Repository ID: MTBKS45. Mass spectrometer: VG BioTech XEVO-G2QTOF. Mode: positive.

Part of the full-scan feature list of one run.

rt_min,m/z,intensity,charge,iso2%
0.05,158.002,4.1e2,-,-
0.07,145.930,4.1e2,-,-
0.09,158.004,3.4e2,-,-
0.11,182.982,3.6e2,-,-
0.11,128.954,4.4e2,-,-
0.11,142.962,3.6e2,-,-
0.11,182.962,3.5e2,-,-
0.13,159.968,4.3e2,-,-
0.14,182.986,4.2e2,-,-
0.16,182.983,3.6e2,-,-
0.18,184.987,3.6e2,-,-
0.19,117.936,4.4e2,-,-
0.19,182.984,4.1e2,1,-
0.20,139.964,4.3e2,-,-
0.21,97.968,4.6e2,-,-
0.22,145.954,3.8e2,-,-
0.23,159.966,3.6e2,-,-
0.23,158.001,3.5e2,-,-
0.24,163.941,5.4e2,-,-
0.24,142.963,4.2e2,-,-
0.26,97.970,3.8e2,-,-
0.26,184.987,4.0e2,-,-
0.27,182.984,4.5e2,-,-
0.27,159.966,4.8e2,-,-
0.31,182.983,4.3e2,-,-
0.31,158.005,3.5e2,-,-
0.34,145.932,4.7e2,-,-
0.34,158.002,3.5e2,-,-
0.35,182.986,4.9e2,-,-
0.35,139.964,4.1e2,1,-
0.36,142.960,3.8e2,-,-
0.36,163.943,4.3e2,-,-
0.36,117.936,4.3e2,-,-
0.38,184.988,3.9e2,-,-
0.38,135.946,8.4e2,-,-
0.39,159.967,4.2e2,-,-
0.40,171.151,3.7e2,-,-
0.41,97.970,4.5e2,-,-
0.41,139.965,3.5e2,-,-
0.42,158.003,3.3e2,-,-
0.42,118.943,3.5e2,-,-
0.43,143.959,6.8e2,-,-
0.43,158.003,4.0e2,-,-
0.46,171.150,3.5e2,-,-
0.46,182.985,4.4e2,-,-
0.47,145.957,3.6e2,-,-
0.47,118.941,3.7e2,-,-
0.49,96.961,3.9e2,-,-
0.51,118.944,3.9e2,-,-
0.54,158.004,3.9e2,-,-
0.56,117.935,4.5e2,-,-
0.56,97.969,5.0e2,-,-
0.57,142.962,3.9e2,-,-
0.58,163.941,4.0e2,-,-
0.59,145.929,3.5e2,-,-
0.60,145.933,4.7e2,-,-
0.60,171.148,3.4e2,-,-
0.60,139.964,3.8e2,-,-
0.61,135.946,5.9e2,-,-
0.64,111.021,3.5e2,-,-
0.65,182.987,5.1e2,-,-
0.65,163.942,4.5e2,-,-
0.65,135.945,6.9e2,-,-
0.66,159.969,3.7e2,-,-
0.66,117.936,4.3e2,-,-
0.68,96.962,3.5e2,-,-
0.69,112.112,5.0e2,-,-
0.70,230.892,3.8e2,-,-
0.70,68.978,3.5e2,-,-
0.71,94.046,6.4e2,-,-
0.71,129.040,4.6e2,-,-
0.71,330.930,6.6e2,-,-
0.71,102.034,6.5e2,-,-
0.71,383.933,4.0e2,-,-
0.71,116.989,3.4e2,-,-
0.71,314.954,4.0e2,-,-
0.71,385.877,3.4e2,-,-
0.71,148.977,6.3e2,-,-
0.71,88.992,4.2e2,-,-
0.71,474.830,3.9e2,-,-
0.71,243.000,3.5e2,-,-
0.72,656.866,8.1e2,1,-
0.72,329.900,7.6e2,-,-
0.72,115.990,6.3e2,-,-
0.72,466.881,5.0e2,-,-
0.72,230.889,4.6e2,-,-
0.72,402.903,4.2e2,-,-
0.72,346.910,4.0e2,-,-
0.72,385.930,3.7e2,-,-
0.72,655.859,3.5e2,-,-
0.72,242.000,6.1e2,-,-
0.72,541.884,5.5e2,-,-
0.72,641.893,4.2e2,-,-
0.72,672.838,5.9e2,-,-
0.72,410.924,5.6e2,1,-
0.72,671.844,3.9e2,-,-
0.72,129.980,3.6e2,-,-
0.72,330.933,7.5e2,-,-
0.72,330.897,7.0e2,-,-
0.72,82.538,6.5e2,-,-
0.72,218.909,5.5e2,-,-
0.72,61.008,5.4e2,-,-
0.72,66.020,5.2e2,-,-
0.72,460.857,4.6e2,-,-
0.72,185.964,4.4e2,-,-
0.72,528.862,4.3e2,-,-
0.72,219.983,4.2e2,-,-
0.72,687.820,3.7e2,-,-
0.72,88.953,3.6e2,-,-
0.72,158.010,3.5e2,-,-
0.72,82.015,6.9e2,-,-
0.72,654.857,6.1e2,-,-
0.72,219.986,4.6e2,-,-
0.72,296.945,4.6e2,-,-
0.72,70.013,4.5e2,-,-
0.72,445.873,3.6e2,-,-
0.72,540.885,7.1e2,-,-
0.72,655.868,5.4e2,-,-
0.72,588.819,4.7e2,-,-
0.72,686.829,4.4e2,-,-
0.72,671.830,4.3e2,-,-
0.72,658.854,3.8e2,-,-
0.73,640.884,7.3e2,1,-
0.73,167.013,5.9e2,-,-
0.73,429.903,5.0e2,-,-
0.73,642.845,4.2e2,-,-
0.73,415.887,4.0e2,-,-
0.73,102.971,7.8e2,-,-
0.73,116.986,7.0e2,-,-
0.73,242.002,6.6e2,-,-
0.73,270.948,6.1e2,-,-
0.73,415.879,5.9e2,-,-
0.73,383.930,5.9e2,-,-
0.73,412.933,4.2e2,-,-
0.73,142.098,7.7e2,-,-
0.73,670.842,7.4e2,1,-
0.73,73.532,6.8e2,-,-
0.73,638.890,5.5e2,-,-
0.73,269.950,5.3e2,-,-
0.73,220.981,4.6e2,-,-
0.73,228.969,4.1e2,-,-
0.73,385.924,3.9e2,-,-
0.73,673.842,3.5e2,-,-
0.73,68.983,7.9e2,-,-
0.73,459.862,5.8e2,-,-
0.73,528.872,4.7e2,-,-
0.73,639.888,4.3e2,-,-
0.73,415.870,3.9e2,-,-
0.73,542.878,7.4e2,1,27
0.73,413.875,5.3e2,-,-
0.73,124.088,4.9e2,-,-
0.73,429.850,4.7e2,-,-
0.73,573.846,4.5e2,-,-
0.73,222.909,3.8e2,-,-
0.74,330.902,8.2e2,-,-
0.74,474.839,4.6e2,-,-
0.74,528.853,3.6e2,-,-
0.74,314.917,7.5e2,-,-
0.74,241.999,5.9e2,-,-
0.74,115.107,5.3e2,-,-
0.74,90.527,4.6e2,-,-
0.74,220.985,3.6e2,-,-
0.75,255.944,7.7e2,-,-
0.75,314.922,6.4e2,-,-
0.75,558.853,5.3e2,-,-
0.75,241.969,4.4e2,-,-
0.75,413.869,3.7e2,-,-
0.75,400.897,4.4e2,-,-
0.75,218.989,4.3e2,-,-
0.75,204.970,3.6e2,-,-
0.75,313.928,5.8e2,-,-
0.75,427.897,4.5e2,-,-
0.75,286.961,3.5e2,-,-
0.75,230.892,4.9e2,-,-
0.76,73.534,3.4e2,-,-
0.76,158.962,6.4e2,-,-
0.76,268.945,5.9e2,-,-
0.76,556.849,3.7e2,-,-
0.76,167.015,4.6e2,-,-
0.76,130.087,7.7e2,-,-
0.76,193.052,6.7e2,-,-
0.77,195.051,3.6e2,-,-
0.77,366.864,5.1e2,-,-
0.77,237.025,3.6e2,-,-
0.77,550.764,3.9e2,-,-
0.77,147.114,4.6e2,-,-
0.77,350.886,3.8e2,-,-
0.77,534.793,3.4e2,-,-
0.78,490.788,5.4e2,-,-
0.78,324.866,4.2e2,-,-
0.78,504.769,6.3e2,-,-
0.78,404.831,8.1e2,1,-
0.78,420.808,5.3e2,-,-
0.78,572.753,5.0e2,-,-
0.78,164.075,4.8e2,-,-
0.78,656.715,4.7e2,-,-
0.79,223.026,5.7e2,-,-
0.79,528.760,6.7e2,-,-
0.79,610.711,4.1e2,-,-
0.79,204.871,5.2e2,-,-
